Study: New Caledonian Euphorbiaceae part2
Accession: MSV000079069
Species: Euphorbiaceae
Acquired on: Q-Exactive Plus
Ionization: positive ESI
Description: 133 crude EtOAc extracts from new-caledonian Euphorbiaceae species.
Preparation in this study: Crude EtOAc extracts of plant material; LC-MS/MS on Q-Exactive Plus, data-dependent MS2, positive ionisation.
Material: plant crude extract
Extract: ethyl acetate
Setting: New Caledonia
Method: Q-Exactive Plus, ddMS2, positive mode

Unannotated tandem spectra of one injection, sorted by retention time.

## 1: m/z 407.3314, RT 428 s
strong (>30%): 81.0705 95.0860 147.1169 149.1326 163.1482 187.1482 283.2057 407.3307
medium (5-30%): 107.0859 121.1014 133.1014 255.2108 257.1900 269.2265

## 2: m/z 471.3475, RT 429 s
strong (>30%): 383.3308 425.3412 453.3361
medium (5-30%): 95.0859 135.1168 137.1325 161.0963 366.2903 367.2988 384.3338 407.3309 426.3447 435.3257 454.3394

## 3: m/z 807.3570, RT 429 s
strong (>30%): 135.0417 247.0941
medium (5-30%): 63.8862 63.8900 359.1463
weak (<5%): 248.0974

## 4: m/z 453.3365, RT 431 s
strong (>30%): 95.0861 107.0859 109.1015 119.0859 121.1014 133.1012 135.1171 175.1485 189.1638 201.1641 383.3308 435.3246 453.3371
medium (5-30%): 407.3311

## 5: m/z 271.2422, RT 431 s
strong (>30%): 81.0705 95.0860 109.1015 121.1014 135.1170 147.1170 149.1325 161.1325 175.1483 201.1639 271.2421
medium (5-30%): 107.0860 163.1483 215.1792

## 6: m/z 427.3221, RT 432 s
strong (>30%): 381.3156 427.3212
medium (5-30%): 57.0698 69.0696 81.0694 83.0850 95.0849 107.0860 109.1016 121.1014 135.1171 243.1746 273.2216 382.3191

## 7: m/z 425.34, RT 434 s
strong (>30%): 69.0706 81.0705 93.0704 95.0861 107.0859 109.1015 119.0857 121.1014 133.1013 135.1170 147.1169 161.1325 189.1637 219.1743

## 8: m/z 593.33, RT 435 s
strong (>30%): 509.2563 527.2673 529.2827
medium (5-30%): 478.2015 492.2180 493.2250 494.2327 510.2591 511.2376 528.2706 530.2856 569.3141
weak (<5%): 309.0984 507.2385

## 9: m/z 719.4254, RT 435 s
strong (>30%): 719.4252
medium (5-30%): 370.1995 441.2370
weak (<5%): 94.0270 163.0482 301.1790 442.2418 663.3636

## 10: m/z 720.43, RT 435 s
strong (>30%): 441.2365 720.4284
medium (5-30%): 370.1996 442.2400
weak (<5%): 94.0269 159.0769 163.0480 301.1772 344.2208 371.2029 704.3971

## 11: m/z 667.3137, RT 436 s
strong (>30%): 607.2935 667.3148
medium (5-30%): 460.2257 461.2351 533.2554 608.2976
weak (<5%): 459.2176 473.2364 487.2511 515.2441 575.2675 579.2942 593.2791 635.2893

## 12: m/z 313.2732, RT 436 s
strong (>30%): 57.0706 71.0861 85.1016 95.0859
medium (5-30%): 55.0549 57.0342 67.0548 69.0704 81.0703 83.0859 89.0601 97.1016 109.1014 313.2741

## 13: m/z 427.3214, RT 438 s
strong (>30%): 340.2758 381.3153 427.3209
medium (5-30%): 69.0705 95.0860 107.0859 109.1017 161.0963 243.1744 289.1799 325.2537 339.2688 382.3182 409.3099

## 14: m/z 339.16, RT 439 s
strong (>30%): 172.9904 176.9852 187.0061 191.0009
medium (5-30%): 132.9957 159.0111 167.0161 169.0317 171.0112 173.0267 189.0056 201.0219 205.0168 227.0373

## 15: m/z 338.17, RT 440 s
strong (>30%): 170.9952 174.9900 185.0108 189.0056
medium (5-30%): 131.0002 157.0158 167.0365 169.0159 171.0314 176.9852 191.0007 199.0264 203.0210 225.0419

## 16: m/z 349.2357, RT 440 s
strong (>30%): 195.0997 235.1308 249.1456 349.2354
medium (5-30%): 81.0704 209.1152 331.1898
weak (<5%): 93.0704 107.0860 330.8150

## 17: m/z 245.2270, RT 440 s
strong (>30%): 81.0705 93.0704 95.0861 105.0704 107.0860 119.0860 121.1016 133.1015 147.1170 149.1328 161.1328 163.1484 175.1484 245.2267

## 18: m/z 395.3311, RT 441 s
strong (>30%): 69.0705
medium (5-30%): 57.0706 70.0737 81.0704 83.0861 95.0860 98.0968 107.0859 109.1017 199.1489 211.1483 213.1639 251.1797 378.3007

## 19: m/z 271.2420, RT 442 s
strong (>30%): 95.0859 109.1015 149.1325 161.1324 163.1481 271.2418
medium (5-30%): 81.0704 107.0859 121.1013 123.1169 175.1481 187.1481 201.1638 215.1794

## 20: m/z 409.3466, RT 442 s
strong (>30%): 81.0704 95.0859 107.0858 109.1014 121.1013 135.0805 149.1325 163.1480 175.1482 177.1637 187.1481 189.1636 203.1794 205.1586

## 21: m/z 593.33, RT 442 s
strong (>30%): 447.2204 448.2280 449.2372 463.2524 465.2691 529.2855
medium (5-30%): 64.0725 245.0477 264.1028 279.0896 445.2062 461.2358 489.2423 509.2576

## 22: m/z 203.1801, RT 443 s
strong (>30%): 95.0864 105.0707 109.1020 119.0863 133.1019 147.1175 161.1333 203.1805
medium (5-30%): 69.0709 81.0708 93.0707 107.0864 121.1019 175.1489

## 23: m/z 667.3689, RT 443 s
strong (>30%): 197.0790 251.1261 265.1418 311.1474 365.1947 379.2104
medium (5-30%): 63.9744 137.0578 312.1501 380.2125 425.2160 479.2626 493.2788
weak (<5%): 366.1973

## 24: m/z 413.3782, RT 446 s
strong (>30%): 57.0706 69.0705 71.0862 81.0704 95.0860 105.0703 107.0859 109.1015 133.1013 135.1170 147.1171 159.1169 161.1325 173.1326

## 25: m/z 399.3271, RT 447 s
strong (>30%): 81.0704 95.0860 107.0858 109.1015 121.1014 135.1169 149.1326 191.1794
medium (5-30%): 93.0703 105.0703 119.0857 133.1012 147.1168 161.1322

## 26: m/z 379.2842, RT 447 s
strong (>30%): 67.0549 81.0704 95.0859 109.1014
medium (5-30%): 55.0550 69.0705 79.0547 83.0860 91.0546 93.0703 107.0858 121.1013 123.1170 133.1012

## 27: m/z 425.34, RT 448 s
strong (>30%): 67.0549 69.0705 81.0704 95.0859 107.0858 109.1015 119.0857 121.1013 123.1170 133.1012 135.1169 147.1170 149.1325 161.1323

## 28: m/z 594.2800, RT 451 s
strong (>30%): 533.2560 534.2589 594.2802
medium (5-30%): 447.2173 460.2257 461.2323 462.2373 505.2203
weak (<5%): 459.2177 492.2539 506.2233 535.2631 564.2386 565.2780

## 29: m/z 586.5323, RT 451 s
strong (>30%): 450.4065
medium (5-30%): 60.0565 69.0707 81.0706 84.0563 194.1657 212.1762 451.4096 586.5320
weak (<5%): 89.0603 93.0705 95.0862 107.0861 110.0717

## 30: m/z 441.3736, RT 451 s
strong (>30%): 57.0707 69.0707 81.0705 93.0705 95.0862 107.0862 109.1018 111.0448 119.0860 121.1018 133.1017 135.1173 147.1171 161.1331

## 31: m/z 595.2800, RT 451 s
strong (>30%): 534.2590 535.2620 595.2833
medium (5-30%): 461.2300 462.2364 506.2233 533.2568
weak (<5%): 432.1890 448.2193 460.2229 463.2421 493.2587 565.2401 566.2806

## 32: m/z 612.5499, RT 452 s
strong (>30%): 476.4235
medium (5-30%): 60.0567 69.0709 81.0708 84.0566 194.1662 212.1769 477.4265 612.5490
weak (<5%): 89.0607 93.0709 95.0864 107.0865 330.2903

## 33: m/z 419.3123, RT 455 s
strong (>30%): 81.0706 93.0705 95.0858 109.1017 119.0859 145.1014 187.1482 213.1635 419.3181
medium (5-30%): 69.0706 107.0858 121.1015 133.1014 147.1170

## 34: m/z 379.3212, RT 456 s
strong (>30%): 55.0550 67.0550 69.0706 79.0549 81.0705 83.0861 93.0704 95.0861 97.1017 107.0860 109.1015 121.1015 135.1171
medium (5-30%): 57.0707

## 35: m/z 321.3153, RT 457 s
strong (>30%): 55.0549 57.0706 67.0549 69.0705 81.0704 83.0860 95.0859 97.1015 109.1014 121.1013
medium (5-30%): 71.0861 111.1170 123.1169 135.1169

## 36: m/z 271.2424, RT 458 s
strong (>30%): 105.0703 119.0858 137.1327 271.2422
medium (5-30%): 57.0707 69.0705 81.0705 95.0861 109.1015 111.1172 123.1171 133.1015 149.1326 161.1326

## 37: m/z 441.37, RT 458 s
strong (>30%): 69.0707 81.0707 95.0862 107.0862 109.1018 119.0861 121.1018 123.1172 133.1018 135.1173 147.1170 149.1328 161.1329 203.1800

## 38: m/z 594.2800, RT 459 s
strong (>30%): 533.2567 534.2598
medium (5-30%): 460.2262 461.2330 462.2381 535.2634 594.2811
weak (<5%): 447.2180 492.2552 505.2198

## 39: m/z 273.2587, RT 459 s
strong (>30%): 81.0706 95.0862 107.0861 109.1018 121.1017 123.1173 135.1173 149.1329 163.1485 273.2581
medium (5-30%): 69.0706 93.0706 133.1016 161.1329

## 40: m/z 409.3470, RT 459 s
strong (>30%): 69.0705 81.0704 95.0860 107.0859 109.1015 121.1014 135.1169 149.1325 163.1481 175.1482 177.1639 189.1637 203.1795 284.1770

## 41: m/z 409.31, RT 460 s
strong (>30%): 69.0705 81.0704 95.0860 107.0860 109.1015 121.1014 135.1170 149.1326 163.1483 175.1482 177.1638 189.1639 203.1796 284.1767

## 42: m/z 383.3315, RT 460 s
strong (>30%): 81.0704 95.0860 107.0858 109.1015 121.1014 123.1170 135.1169 147.1169 149.1325 191.1793
medium (5-30%): 93.0703 161.1325 163.1481 383.3307

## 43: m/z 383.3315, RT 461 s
strong (>30%): 81.0705 95.0860 107.0860 109.1015 121.1015 123.1171 135.1170 149.1326
medium (5-30%): 93.0704 147.1169 161.1327 163.1482 191.1796 205.1953

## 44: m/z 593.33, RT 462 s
strong (>30%): 533.2555
medium (5-30%): 154.0159 393.1716 407.1897 409.2064 425.1975 427.2135 460.2240 461.2349 495.2403 511.2719 529.2842 534.2578
weak (<5%): 480.2162

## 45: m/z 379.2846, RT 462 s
strong (>30%): 107.0860 133.1014 161.0962 179.1068
medium (5-30%): 93.0704 105.0703 121.0651 135.1170
weak (<5%): 57.0707 109.1016 119.0858 151.1118 180.1101 197.1175

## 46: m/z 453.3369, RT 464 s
strong (>30%): 81.0705 95.0862 107.0862 109.1017 119.0860 121.1016 133.1015 135.1172 147.1172 191.1797 203.1798 297.1849 435.3266 453.3383

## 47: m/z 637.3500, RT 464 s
strong (>30%): 304.0973 507.2789 509.2951
medium (5-30%): 100.0512 245.0473 262.0869 271.0745 276.0659 305.1040 469.4044 491.2462 493.2631 533.2682 553.2849

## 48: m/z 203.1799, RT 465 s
strong (>30%): 95.0862 119.0860 133.1016 147.1172 161.1328 203.1799
medium (5-30%): 69.0707 81.0706 83.0863 105.0704 107.0862 109.1017 121.1017 175.1486

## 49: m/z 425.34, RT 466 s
strong (>30%): 81.0704 95.0860 107.0858 109.1016 121.1015 133.1013 135.1170 147.1168 149.1324 159.1167 161.1325 175.1482 187.1483 201.1641

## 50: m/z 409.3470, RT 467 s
strong (>30%): 63.9628 69.0705 81.0704 83.0861 95.0859 107.0858 109.1015 121.1013 133.1011 135.1168 147.1168 149.1325 163.1481 175.1483

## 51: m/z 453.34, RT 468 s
strong (>30%): 69.0707 81.0706 95.0861 107.0860 109.1016 119.0859 121.1016 133.1013 135.1173 147.1170 189.1640 203.1795 285.1826 453.3363

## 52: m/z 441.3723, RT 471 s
strong (>30%): 69.0705 81.0705 95.0860 107.0859 109.1015 119.0857 121.1014 123.1170 133.1012 135.1169 147.1169 149.1325 161.1326 203.1795

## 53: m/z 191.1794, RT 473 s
strong (>30%): 95.0859 107.0858 121.1013 135.1168 191.1792
medium (5-30%): 69.0705 81.0704 83.0860 93.0702 97.1014 109.1014 123.1169 149.1323
weak (<5%): 55.0549

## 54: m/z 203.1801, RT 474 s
strong (>30%): 95.0862 119.0861 133.1016 147.1172 203.1801
medium (5-30%): 55.0550 69.0707 81.0706 105.0705 107.0862 109.1018 121.1017 161.1329 175.1489

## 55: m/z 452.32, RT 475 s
strong (>30%): 83.0500 98.9849 199.0374
medium (5-30%): 55.0552 71.0500 101.0604 151.0161 200.0410
weak (<5%): 57.0708 63.9131 89.0605 95.0863 109.1019 121.1019

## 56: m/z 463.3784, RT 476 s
strong (>30%): 57.0706 69.0705 71.0861 83.0860 139.0753 177.0909 445.3668
medium (5-30%): 81.0704 85.1018 97.1015 137.0596 151.0753 165.0549 179.0701

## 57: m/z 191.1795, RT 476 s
strong (>30%): 95.0860 107.0859 109.1015 121.1014 135.1170 191.1795
medium (5-30%): 69.0706 81.0705 83.0861 93.0703 97.1016 133.1015 149.0821 149.1325

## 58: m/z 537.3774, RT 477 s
strong (>30%): 211.1304 349.2346 381.2604
medium (5-30%): 64.0315 64.0350 89.0601 179.1050 193.1207
weak (<5%): 57.0706 81.0703 95.0859 107.0859 212.1338 382.2661

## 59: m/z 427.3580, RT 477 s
strong (>30%): 81.0704 83.0860 95.0860 107.0859 109.1015 121.1014 123.1172 133.1013 135.1169 147.1170 149.1324 161.1326 177.1639
medium (5-30%): 175.1482

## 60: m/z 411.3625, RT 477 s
strong (>30%): 69.0706 81.0705 83.0862 93.0704 95.0861 107.0860 109.1016 119.0857 121.1015 133.1015 135.1170 145.1015 147.1170 157.1014

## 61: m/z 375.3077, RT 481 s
strong (>30%): 69.0710 249.1655 250.1731 251.1809 375.3073
medium (5-30%): 57.0710 83.0866 95.0866 157.1024 195.1183 209.1342 211.1496 223.1497 235.1497

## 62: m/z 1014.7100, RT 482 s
strong (>30%): 1013.6982 1014.7011

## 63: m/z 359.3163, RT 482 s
strong (>30%): 57.0710 71.0867 81.0710 85.1023 95.0866
medium (5-30%): 55.0553 57.0347 67.0553 69.0711 83.0866 97.1023 109.1023 123.1179
weak (<5%): 111.1183

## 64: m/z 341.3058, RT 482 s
strong (>30%): 57.0710 71.0866 85.1022 95.0866
medium (5-30%): 55.0553 57.0346 67.0553 69.0710 81.0709 83.0866 97.1022 109.1022 111.1179 341.3069

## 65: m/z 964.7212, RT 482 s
strong (>30%): 89.0608
medium (5-30%): 71.0866 73.0659 85.1022 87.0451 97.1024 117.0921 133.0869
weak (<5%): 69.0709 83.0867 99.1179 177.1132

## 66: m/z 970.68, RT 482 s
strong (>30%): 969.6759 970.6791

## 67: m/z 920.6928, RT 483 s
strong (>30%): 89.0607
medium (5-30%): 71.0865 73.0658 85.1021 87.0450 117.0920 133.0867
weak (<5%): 69.0709 73.0293 83.0865 90.0642 97.1022 177.1128 311.2962

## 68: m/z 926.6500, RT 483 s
strong (>30%): 925.6465 926.6499

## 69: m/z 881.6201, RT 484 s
strong (>30%): 881.6178

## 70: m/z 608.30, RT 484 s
strong (>30%): 547.2715 548.2747 608.2958
medium (5-30%): 460.2242 461.2326 462.2373 549.2786
weak (<5%): 57.0707 447.2164 459.2154 473.2357 474.2385 505.2191 575.2650

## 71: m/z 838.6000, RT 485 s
strong (>30%): 837.5922 838.5953

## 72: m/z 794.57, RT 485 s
strong (>30%): 793.5669 794.5702
weak (<5%): 794.8770

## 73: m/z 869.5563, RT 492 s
strong (>30%): 533.2549 593.2758
medium (5-30%): 459.2179 460.2245 519.2390 534.2579 592.2683 594.2789
weak (<5%): 69.0699 461.2320 492.2520 520.2450 532.2468 560.2425

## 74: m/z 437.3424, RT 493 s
strong (>30%): 95.0861 213.1279 419.3312 437.3423
medium (5-30%): 81.0706 89.0603 107.0862 109.1016 121.1017 133.1015 159.1172 173.1328 185.1328 191.1435

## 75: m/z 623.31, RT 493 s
strong (>30%): 562.2885 563.2914
medium (5-30%): 460.2203 461.2286 462.2350 474.2370 534.2536 561.2870 594.2751 623.3121
weak (<5%): 463.2393 488.2530 535.2575 595.2792

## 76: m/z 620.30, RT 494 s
strong (>30%): 561.2855
medium (5-30%): 459.2170 460.2241 461.2329 533.2507 593.2723
weak (<5%): 433.2390 473.2335 487.2528 505.2184 519.2333 547.2701 575.2646

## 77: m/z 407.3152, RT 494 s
strong (>30%): 107.0857 133.1011 161.0959 179.1064
medium (5-30%): 81.0703 93.0702 95.0859 105.0701 109.1013 119.0854 121.0649 123.1170 135.1168 180.1098

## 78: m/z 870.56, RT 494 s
strong (>30%): 533.2549 534.2580 593.2751 594.2788
medium (5-30%): 459.2177 460.2231 461.2303 519.2383 535.2614 592.2678
weak (<5%): 69.0705 492.2503 520.2448 595.2827

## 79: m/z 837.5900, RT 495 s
strong (>30%): 836.5795 837.5874

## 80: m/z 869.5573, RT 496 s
strong (>30%): 533.2547 593.2753
medium (5-30%): 459.2170 460.2236 519.2378 534.2573 592.2678 594.2786
weak (<5%): 461.2315 492.2534 505.2188 520.2426 532.2455

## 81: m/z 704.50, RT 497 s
strong (>30%): 704.4999
weak (<5%): 89.0604 419.2253 420.2299

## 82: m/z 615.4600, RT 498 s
strong (>30%): 335.2198
medium (5-30%): 63.9002 63.9039 81.0707 89.0606 107.0861 235.1310 317.2113 331.1725 336.2244

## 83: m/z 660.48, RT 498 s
strong (>30%): 660.4751
weak (<5%): 375.2008 376.2045

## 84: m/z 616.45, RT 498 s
strong (>30%): 616.4489
weak (<5%): 235.1301 331.1732 335.2202 336.2237

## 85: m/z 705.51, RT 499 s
strong (>30%): 705.5106
weak (<5%): 63.9375 81.0708 333.2063 393.2278 419.2290 420.2307 449.2541 645.4714

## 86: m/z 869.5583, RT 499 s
strong (>30%): 533.2583 593.2796
medium (5-30%): 459.2206 460.2260 534.2609 592.2720 594.2831
weak (<5%): 461.2343 492.2558 505.2242 519.2424 520.2465 532.2485 577.2494

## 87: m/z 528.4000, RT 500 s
strong (>30%): 528.3971
weak (<5%): 63.9027 243.1208

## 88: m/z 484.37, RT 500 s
strong (>30%): 484.3705
weak (<5%): 95.0862 199.0947

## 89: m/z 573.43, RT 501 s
strong (>30%): 573.4326
weak (<5%): 287.1462 288.1520

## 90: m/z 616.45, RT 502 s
strong (>30%): 616.4489
weak (<5%): 64.0618 81.0707 89.0605 95.0864 331.1733 335.2203

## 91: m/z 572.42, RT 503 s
strong (>30%): 572.4210
weak (<5%): 89.0599 287.1461
